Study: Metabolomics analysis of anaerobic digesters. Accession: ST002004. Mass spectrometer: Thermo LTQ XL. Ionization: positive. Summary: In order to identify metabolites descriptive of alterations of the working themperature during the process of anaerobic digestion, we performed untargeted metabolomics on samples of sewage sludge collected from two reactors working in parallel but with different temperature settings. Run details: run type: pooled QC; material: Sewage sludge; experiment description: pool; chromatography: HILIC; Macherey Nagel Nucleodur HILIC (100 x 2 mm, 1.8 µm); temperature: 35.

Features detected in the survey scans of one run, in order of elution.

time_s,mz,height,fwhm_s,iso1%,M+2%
1284,164.103,5.7e4,15,-,-
1284,288.117,2.7e4,30,-,-
1284,59.059,2.2e4,14,-,-
1284,211.505,8.2e3,13,-,-
1285,164.100,3.2e4,6,-,-
1285,309.099,1.2e4,29,-,-
1285,77.004,1.0e4,14,-,-
1285,155.154,8.5e3,6,-,-
1286,164.091,1.1e4,8,-,-
1286,164.142,8.5e3,13,-,-
1289,118.086,2.2e4,7,-,-
1290,88.075,1.5e5,23,-,-
1290,114.091,2.7e4,29,-,-
1290,287.121,9.5e3,12,-,-
1291,60.044,3.5e5,4,-,-
1291,79.989,3.5e5,17,-,-
1291,112.895,1.2e4,36,-,-
1291,553.208,1.2e4,11,-,-
1291,316.985,8.4e3,5,-,-
1292,325.073,3.4e4,10,-,-
1292,81.988,1.9e4,23,-,-
1292,254.938,9.0e3,8,-,-
1292,66.150,8.3e3,33,-,-
1293,289.112,1.3e4,12,-,-
1293,75.099,1.2e4,10,-,-
1293,285.973,8.6e3,59,-,-
1293,255.939,8.6e3,15,-,-
1293,193.143,8.2e3,8,-,-
1294,164.114,8.6e4,5,-,-
1294,214.084,8.9e3,30,-,-
1294,195.087,8.8e3,6,-,-
1296,268.098,2.6e4,7,-,-
1296,114.091,1.8e4,4,-,-
1296,201.026,1.5e4,32,-,-
1296,309.098,1.2e4,18,-,-
1296,124.087,1.1e4,7,-,-
1297,325.072,3.7e4,14,-,-
1297,199.180,1.4e4,11,-,-
1298,74.096,3.3e5,4,-,-
1298,64.015,2.0e5,9,-,-
1298,118.086,3.2e4,6,-,-
1300,164.104,4.6e4,13,-,-
1300,164.133,1.1e4,5,-,-
1300,286.254,9.0e3,115,-,-
1300,165.050,8.2e3,31,-,-
1302,166.106,3.5e5,28,-,-
1302,192.141,8.5e4,78,11,-
1302,164.079,2.1e4,7,-,-
1302,101.071,1.8e4,27,-,-
1303,146.093,2.2e4,13,-,-
1303,130.161,1.3e4,24,-,-
1303,120.966,1.2e4,6,-,-
1303,269.100,9.5e3,16,-,-
1304,268.103,3.2e4,101,-,-
1304,118.086,3.2e4,31,-,-
1305,166.113,2.8e4,32,-,-
1306,178.125,4.4e4,40,-,-
1306,146.099,2.4e4,31,-,-
1306,302.305,1.0e4,8,-,-
1307,99.092,9.5e3,11,-,-
1307,147.097,8.4e3,7,-,-
1308,79.989,3.2e5,5,-,-
1308,286.108,2.8e4,14,-,-
1308,146.980,1.3e4,46,-,-
1308,358.368,1.1e4,15,-,-
1308,182.031,9.7e3,32,-,-
1309,123.091,3.0e5,42,-,-
1309,309.098,1.3e4,17,-,-
1310,286.124,1.6e4,16,-,-
1310,287.121,1.1e4,5,-,-
1311,286.128,1.3e4,55,-,-
1311,553.208,1.1e4,8,-,-
1312,204.141,2.4e4,18,-,-
1312,306.263,8.8e3,17,-,-
1312,77.004,1.2e4,35,-,-
1312,286.044,8.2e3,26,-,-
1313,81.987,1.9e4,17,-,-
1314,164.140,2.3e4,6,-,-
1314,158.153,9.5e3,6,-,-
1314,164.086,9.5e3,9,-,-
1315,164.079,2.5e4,11,-,-
1315,326.067,2.5e4,39,-,-
1315,345.170,1.3e4,7,-,-
1315,184.045,8.8e3,6,-,-
1316,325.073,3.0e4,16,-,-
1317,166.106,3.3e5,14,-,-
1317,79.989,3.0e5,4,-,-
1317,310.092,1.1e4,22,-,-
1317,358.367,9.8e3,30,-,-
1318,60.044,3.5e5,11,-,-
1318,64.015,1.9e5,20,-,-
1318,289.112,1.5e4,13,-,-
1318,286.098,1.3e4,8,-,-
1318,124.094,1.2e4,29,-,-
1318,75.099,9.6e3,51,-,-
1319,268.098,2.6e4,9,-,-
1320,164.079,2.8e4,11,-,-
1320,146.094,2.5e4,26,-,-
1320,326.067,2.2e4,33,-,-
1320,288.118,1.8e4,20,-,-
